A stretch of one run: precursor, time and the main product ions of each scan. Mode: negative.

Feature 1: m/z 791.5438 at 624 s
# m/z Abundance
791.543 1.00
155.918 0.17
126.905 0.46

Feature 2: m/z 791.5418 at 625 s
# m/z Abundance
791.541 1.00
384.356 0.23
335.124 0.23
255.233 0.31
126.905 0.87

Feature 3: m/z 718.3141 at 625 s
# m/z Abundance
716.594 0.17
595.647 0.05
313.296 0.15
312.291 1.00
255.232 0.07
126.905 0.06

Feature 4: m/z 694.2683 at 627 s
# m/z Abundance
676.470 0.29
630.487 0.28
365.340 0.46
365.284 0.40
203.009 0.43
126.905 1.00

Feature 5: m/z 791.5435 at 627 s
# m/z Abundance
791.541 1.00
255.229 0.46
126.904 0.62

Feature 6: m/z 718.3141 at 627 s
# m/z Abundance
716.591 0.09
699.554 0.04
681.621 0.05
680.615 0.09
322.991 0.05
313.294 0.23
312.292 1.00
292.986 0.04
126.903 0.09

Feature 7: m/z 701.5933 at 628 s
# m/z Abundance
643.575 0.13
642.575 0.53
641.571 1.00
312.290 0.14

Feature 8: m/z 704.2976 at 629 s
# m/z Abundance
644.576 0.10
643.574 0.40
642.576 1.00
641.571 0.22

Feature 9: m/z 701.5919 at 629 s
# m/z Abundance
643.575 0.16
642.575 0.53
641.571 1.00
312.290 0.13

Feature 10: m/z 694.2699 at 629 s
# m/z Abundance
365.344 1.00
218.831 0.69
174.840 0.65
126.906 0.81

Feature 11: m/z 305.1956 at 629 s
# m/z Abundance
305.196 0.82
289.164 0.63
219.086 1.00
126.905 0.21

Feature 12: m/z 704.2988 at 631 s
# m/z Abundance
644.576 0.10
643.575 0.32
642.575 1.00
641.573 0.15

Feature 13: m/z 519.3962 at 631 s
# m/z Abundance
475.386 0.08
474.389 0.27
473.384 1.00
457.355 0.04
329.290 0.04

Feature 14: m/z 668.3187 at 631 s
# m/z Abundance
611.335 0.64
533.348 1.00
478.285 0.64
329.285 0.63
162.982 0.67

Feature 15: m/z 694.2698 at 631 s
# m/z Abundance
218.829 1.00
216.833 0.67
126.906 0.61

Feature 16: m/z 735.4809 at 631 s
# m/z Abundance
735.481 0.28
367.169 0.28
344.281 0.25
305.191 0.20
300.286 0.30
282.280 1.00
159.897 0.28
126.905 0.82
124.926 0.29
112.985 0.31

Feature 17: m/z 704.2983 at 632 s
# m/z Abundance
644.574 0.14
643.574 0.42
642.574 1.00
641.573 0.18
312.291 0.04

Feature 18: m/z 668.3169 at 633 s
# m/z Abundance
533.349 1.00
339.324 0.72
126.904 0.62

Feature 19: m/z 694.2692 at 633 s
# m/z Abundance
365.345 0.59
126.904 1.00

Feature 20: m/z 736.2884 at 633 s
# m/z Abundance
678.457 0.21
677.440 0.16
574.246 0.14
328.282 0.16
300.289 0.26
282.281 1.00
126.922 0.16
126.904 0.26

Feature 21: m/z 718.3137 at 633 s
# m/z Abundance
716.594 0.09
680.622 0.04
313.293 0.16
312.290 1.00
282.280 0.06

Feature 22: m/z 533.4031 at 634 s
# m/z Abundance
475.385 0.08
474.386 0.31
473.384 1.00

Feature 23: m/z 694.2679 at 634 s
# m/z Abundance
365.345 0.51
218.828 0.45
126.905 1.00

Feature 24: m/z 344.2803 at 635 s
# m/z Abundance
283.267 1.00

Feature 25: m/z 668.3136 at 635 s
# m/z Abundance
533.348 1.00
339.325 0.88
312.292 0.61
126.903 0.57

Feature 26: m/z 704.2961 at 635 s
# m/z Abundance
644.574 0.12
643.572 0.42
642.574 1.00
641.572 0.15

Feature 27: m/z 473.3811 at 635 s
# m/z Abundance
473.383 1.00
458.352 0.04
457.347 0.11
387.272 0.06
311.278 0.03
220.098 0.02
219.086 0.05
126.904 0.02

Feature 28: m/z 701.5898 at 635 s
# m/z Abundance
643.574 0.11
642.574 0.42
641.571 1.00
312.290 0.04

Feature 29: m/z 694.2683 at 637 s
# m/z Abundance
677.438 0.76
126.903 1.00
115.081 0.76

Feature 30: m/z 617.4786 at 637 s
# m/z Abundance
617.481 0.32
602.452 0.51
601.451 1.00
570.512 0.07
533.372 0.12
532.372 0.35
531.370 0.49
364.187 0.24
363.184 0.72
126.906 0.08

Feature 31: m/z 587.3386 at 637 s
# m/z Abundance
535.353 0.20
534.355 0.27
533.354 0.95
533.334 0.21
437.199 0.23
256.238 0.28
255.233 0.94
112.984 1.00
112.012 0.25

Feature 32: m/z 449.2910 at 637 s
# m/z Abundance
435.263 0.11
434.263 0.21
433.261 0.58
381.185 0.05
365.184 0.08
364.188 0.20
363.186 1.00
118.981 0.06

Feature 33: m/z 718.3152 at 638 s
# m/z Abundance
716.596 0.09
681.623 0.04
680.615 0.07
314.298 0.04
313.294 0.21
312.290 1.00
282.280 0.05
126.904 0.04

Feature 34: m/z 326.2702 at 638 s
# m/z Abundance
326.188 1.00
325.183 0.97

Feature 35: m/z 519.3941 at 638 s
# m/z Abundance
475.382 0.11
474.387 0.27
473.384 1.00

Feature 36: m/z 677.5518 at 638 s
# m/z Abundance
618.487 0.21
323.020 0.12
126.905 1.00

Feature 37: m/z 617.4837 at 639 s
# m/z Abundance
617.483 0.39
603.451 0.14
602.451 0.35
601.451 0.84
532.373 0.35
531.371 0.48
364.186 0.29
363.184 1.00
143.108 0.08
126.907 0.12

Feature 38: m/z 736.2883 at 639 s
# m/z Abundance
344.279 0.06
328.280 0.07
327.272 0.09
326.271 0.34
283.284 0.18
282.280 1.00
266.287 0.07
126.906 0.11

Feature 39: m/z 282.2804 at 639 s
# m/z Abundance
282.282 1.00
239.234 0.42

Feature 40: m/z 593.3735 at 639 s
# m/z Abundance
535.357 0.06
535.338 0.10
534.354 0.27
533.351 0.92
531.372 0.11
227.201 0.05
180.111 0.05
162.100 0.10
161.101 1.00

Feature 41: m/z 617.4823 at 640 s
# m/z Abundance
617.479 0.23
603.455 0.15
602.453 0.43
601.451 0.69
570.506 0.07
532.381 0.33
531.372 0.81
364.187 0.23
363.183 1.00
125.020 0.10

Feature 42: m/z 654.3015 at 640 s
# m/z Abundance
112.986 1.00

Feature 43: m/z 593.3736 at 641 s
# m/z Abundance
535.348 0.07
534.349 0.31
533.352 0.77
531.376 0.10
162.102 0.08
161.100 1.00
126.904 0.09

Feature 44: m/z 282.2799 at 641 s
# m/z Abundance
282.283 1.00

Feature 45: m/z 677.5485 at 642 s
# m/z Abundance
677.544 0.22
126.906 1.00

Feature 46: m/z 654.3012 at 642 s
# m/z Abundance
353.287 0.06
352.283 0.06
313.290 0.08
312.289 0.23
283.278 0.05
280.983 0.08
162.983 0.60
118.991 0.23
112.985 1.00

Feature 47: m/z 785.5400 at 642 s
# m/z Abundance
725.521 0.17
532.377 0.07
531.374 0.11
489.308 0.15
311.299 0.07
255.225 0.05
254.221 0.18
253.218 1.00
235.082 0.06
126.905 0.14

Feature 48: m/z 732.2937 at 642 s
# m/z Abundance
677.447 0.20
670.615 0.24
409.167 0.12
362.199 0.13
328.289 0.23
328.279 0.13
283.285 0.21
282.279 1.00
256.237 0.17
255.226 0.16

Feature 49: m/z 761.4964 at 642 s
# m/z Abundance
761.495 0.94
463.289 0.42
330.290 0.55
329.288 0.93
253.217 0.61
227.204 0.71
161.100 1.00
126.906 0.64

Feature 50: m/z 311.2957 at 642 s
# m/z Abundance
311.295 1.00
274.884 0.26
221.066 0.49
126.906 0.34

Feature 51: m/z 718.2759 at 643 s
# m/z Abundance
716.589 0.15
716.556 0.10
681.624 0.07
680.617 0.10
314.296 0.06
313.296 0.14
313.282 0.06
312.291 1.00
255.229 0.07
126.904 0.11

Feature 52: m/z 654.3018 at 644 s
# m/z Abundance
534.300 0.05
313.295 0.13
312.291 0.65
163.983 0.05
162.982 1.00
118.993 0.70
112.985 0.27

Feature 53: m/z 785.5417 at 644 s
# m/z Abundance
725.517 0.10
531.375 0.12
490.313 0.06
489.305 0.11
254.220 0.18
253.217 1.00
235.086 0.04
126.905 0.10

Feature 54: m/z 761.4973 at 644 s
# m/z Abundance
761.488 0.74
329.288 0.96
285.244 0.24
254.217 0.21
253.218 0.25
227.202 0.39
161.099 1.00
126.906 0.25

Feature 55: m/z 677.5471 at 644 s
# m/z Abundance
677.551 0.10
613.313 0.10
601.450 0.13
221.030 0.13
126.905 1.00
105.000 0.10

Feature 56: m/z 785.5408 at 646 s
# m/z Abundance
725.518 0.11
531.372 0.08
490.309 0.06
489.306 0.12
254.221 0.15
253.217 1.00
126.905 0.07

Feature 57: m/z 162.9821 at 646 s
# m/z Abundance
136.076 1.00

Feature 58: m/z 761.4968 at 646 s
# m/z Abundance
761.504 0.67
761.488 0.63
701.534 0.36
366.313 0.43
330.291 0.49
329.289 1.00
253.219 0.86
227.203 0.50
161.101 0.74
126.905 0.84

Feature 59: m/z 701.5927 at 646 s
# m/z Abundance
643.575 0.12
642.575 0.46
641.572 1.00

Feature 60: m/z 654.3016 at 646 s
# m/z Abundance
534.303 0.05
313.292 0.06
312.292 0.48
163.985 0.05
162.982 1.00
126.904 0.05
118.993 0.62
112.985 0.06

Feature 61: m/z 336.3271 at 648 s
# m/z Abundance
336.328 1.00

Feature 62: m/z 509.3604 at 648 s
# m/z Abundance
363.186 1.00

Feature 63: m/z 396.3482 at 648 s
# m/z Abundance
395.390 1.00

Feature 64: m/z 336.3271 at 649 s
# m/z Abundance
336.327 1.00

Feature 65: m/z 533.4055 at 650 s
# m/z Abundance
475.385 0.08
474.386 0.35
473.385 1.00

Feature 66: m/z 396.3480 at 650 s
# m/z Abundance
336.327 1.00

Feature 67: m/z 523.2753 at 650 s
# m/z Abundance
523.268 1.00
475.388 0.66
154.930 0.72
126.904 0.58

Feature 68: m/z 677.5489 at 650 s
# m/z Abundance
531.368 0.36
299.204 0.33
126.904 1.00

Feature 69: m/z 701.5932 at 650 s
# m/z Abundance
643.574 0.11
642.574 0.45
641.572 1.00

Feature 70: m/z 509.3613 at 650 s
# m/z Abundance
433.263 0.54
363.185 1.00

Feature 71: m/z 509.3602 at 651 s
# m/z Abundance
433.262 0.96
364.184 0.90
363.183 1.00

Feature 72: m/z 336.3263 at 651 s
# m/z Abundance
336.327 1.00
301.062 0.13
144.148 0.14

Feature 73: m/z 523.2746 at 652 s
# m/z Abundance
523.275 1.00
476.379 0.41
475.386 0.35
467.230 0.24
463.268 0.30
126.905 0.33

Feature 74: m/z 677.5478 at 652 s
# m/z Abundance
677.555 0.48
601.451 0.39
126.906 1.00

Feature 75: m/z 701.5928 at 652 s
# m/z Abundance
643.573 0.11
642.575 0.47
641.572 1.00

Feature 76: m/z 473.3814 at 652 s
# m/z Abundance
473.384 1.00
458.361 0.04
457.356 0.04
397.323 0.03
388.273 0.03
387.276 0.07
334.738 0.02
221.089 0.02
219.086 0.10

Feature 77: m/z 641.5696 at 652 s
# m/z Abundance
641.573 1.00
312.287 0.06
161.101 0.45

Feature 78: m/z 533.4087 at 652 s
# m/z Abundance
475.384 0.09
474.387 0.36
473.385 1.00

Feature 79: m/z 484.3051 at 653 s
# m/z Abundance
138.922 1.00

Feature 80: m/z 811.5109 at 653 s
# m/z Abundance
811.513 1.00
751.526 0.08
276.209 0.08
275.197 0.16
255.233 0.15
249.188 0.11
227.204 0.09
126.905 0.54

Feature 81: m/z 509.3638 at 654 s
# m/z Abundance
363.174 1.00

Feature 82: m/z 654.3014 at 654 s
# m/z Abundance
485.308 0.13
484.305 0.44
313.294 0.15
312.291 1.00
189.018 0.25
171.007 0.07
162.981 0.08
145.027 0.09
115.018 0.05
105.015 0.06

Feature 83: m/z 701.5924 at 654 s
# m/z Abundance
643.575 0.13
642.575 0.49
641.572 1.00

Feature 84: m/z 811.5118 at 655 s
# m/z Abundance
811.508 1.00
511.292 0.06
329.288 0.07
276.207 0.05
275.200 0.10
255.229 0.12
126.905 0.39

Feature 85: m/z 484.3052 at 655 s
# m/z Abundance
392.244 1.00

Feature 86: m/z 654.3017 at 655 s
# m/z Abundance
485.312 0.08
484.306 0.37
313.294 0.21
312.290 1.00
189.018 0.16
171.006 0.10
162.984 0.09
145.029 0.11
118.993 0.05
105.016 0.05

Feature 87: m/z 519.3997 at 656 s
# m/z Abundance
475.387 0.05
474.388 0.36
473.383 1.00
219.089 0.04

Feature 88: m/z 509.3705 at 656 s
# m/z Abundance
433.266 0.58
363.186 1.00
169.061 0.67

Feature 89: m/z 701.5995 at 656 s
# m/z Abundance
643.576 0.15
642.574 0.48
641.573 1.00

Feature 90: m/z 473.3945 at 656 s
# m/z Abundance
458.355 0.32
457.368 0.42
457.352 0.76
388.277 0.35
387.273 0.73
219.089 1.00

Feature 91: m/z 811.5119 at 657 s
# m/z Abundance
811.511 1.00
275.201 0.05
256.233 0.06
251.200 0.07
126.905 0.22

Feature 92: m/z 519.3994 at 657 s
# m/z Abundance
475.386 0.13
474.386 0.58
473.384 1.00
161.099 0.07
126.906 0.05

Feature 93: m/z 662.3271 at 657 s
# m/z Abundance
643.576 0.15
618.489 0.27
617.482 1.00
602.458 0.15
601.449 0.60
531.373 0.39
364.184 0.15
363.185 0.40
312.291 0.09

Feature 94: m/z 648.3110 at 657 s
# m/z Abundance
630.464 1.00
172.883 0.88

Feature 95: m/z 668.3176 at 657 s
# m/z Abundance
534.344 0.51
533.351 1.00
365.184 0.37
312.291 0.30
167.034 0.36
126.904 0.47

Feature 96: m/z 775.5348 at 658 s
# m/z Abundance
773.503 0.08
302.216 0.14
301.217 1.00
256.232 0.07
255.234 0.40
254.089 0.09
253.208 0.07
130.946 0.09
126.904 0.17
119.034 0.10

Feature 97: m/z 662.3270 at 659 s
# m/z Abundance
618.483 0.36
617.482 1.00
602.447 0.21
601.455 0.36
532.377 0.25
531.374 0.41
458.281 0.12
363.184 0.34
312.287 0.13
126.905 0.25

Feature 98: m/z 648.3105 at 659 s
# m/z Abundance
256.242 0.93
100.003 1.00

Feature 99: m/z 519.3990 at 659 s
# m/z Abundance
474.388 0.40
473.385 1.00

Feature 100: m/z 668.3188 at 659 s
# m/z Abundance
560.303 0.42
533.350 1.00
150.993 0.40

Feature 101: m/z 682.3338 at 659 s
# m/z Abundance
533.355 0.13
533.322 0.13
479.295 0.20
478.289 0.22
313.295 0.38
312.290 1.00
287.015 0.20
287.000 0.13
126.905 0.76

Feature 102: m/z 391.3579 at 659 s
# m/z Abundance
391.356 1.00
331.286 0.61
330.289 0.27

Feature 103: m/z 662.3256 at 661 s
# m/z Abundance
618.483 0.34
617.480 1.00
601.453 0.56
534.355 0.10
531.366 0.26
364.185 0.27
363.184 0.41
312.287 0.23
295.073 0.13
126.905 0.17

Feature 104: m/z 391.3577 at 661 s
# m/z Abundance
391.358 1.00
331.285 0.26
331.272 0.08
329.253 0.09

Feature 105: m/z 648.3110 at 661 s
# m/z Abundance
631.470 0.90
487.359 0.90
175.045 1.00

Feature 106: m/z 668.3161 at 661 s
# m/z Abundance
533.350 1.00
312.290 0.97
126.907 0.79

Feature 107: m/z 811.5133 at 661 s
# m/z Abundance
811.513 1.00
791.531 0.09
276.205 0.10
275.200 0.11
255.236 0.14
126.905 0.58

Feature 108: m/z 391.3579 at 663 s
# m/z Abundance
391.358 1.00
332.284 0.07
331.289 0.20

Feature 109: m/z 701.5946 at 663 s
# m/z Abundance
643.576 0.12
642.576 0.44
641.572 1.00

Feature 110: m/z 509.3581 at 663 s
# m/z Abundance
433.253 0.96
363.185 1.00
126.904 0.92

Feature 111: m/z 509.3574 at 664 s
# m/z Abundance
433.259 0.90
363.184 1.00

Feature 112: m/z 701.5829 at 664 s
# m/z Abundance
643.575 0.12
642.575 0.47
641.572 1.00

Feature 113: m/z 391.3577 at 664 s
# m/z Abundance
391.357 1.00
331.281 0.13
171.137 0.08

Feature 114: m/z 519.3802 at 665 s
# m/z Abundance
475.388 0.09
474.387 0.35
473.383 1.00

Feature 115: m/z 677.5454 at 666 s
# m/z Abundance
126.905 1.00
117.022 0.13

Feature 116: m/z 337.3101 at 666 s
# m/z Abundance
337.312 1.00
241.217 0.22

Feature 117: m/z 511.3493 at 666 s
# m/z Abundance
509.268 0.62
434.256 0.65
434.194 0.60
269.240 0.82
126.904 1.00

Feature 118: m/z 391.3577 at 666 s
# m/z Abundance
391.357 1.00
331.281 0.28

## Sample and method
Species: Asparagopsis taxiformis
Acquired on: Bruker timsTOF
Preparation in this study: Freeze-dried biomass extracted with DCM:MeOH 2:1, fractionated by VLC (B', D', F', H', I'); Kinetex C18 reversed phase, water/acetonitrile with formic acid gradient, timsTOF Pro 2, negative ESI, DDA.
Sampling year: 2021
Material: gametophyte thalli
Time: Summer
Sample: sample source: sample
Title: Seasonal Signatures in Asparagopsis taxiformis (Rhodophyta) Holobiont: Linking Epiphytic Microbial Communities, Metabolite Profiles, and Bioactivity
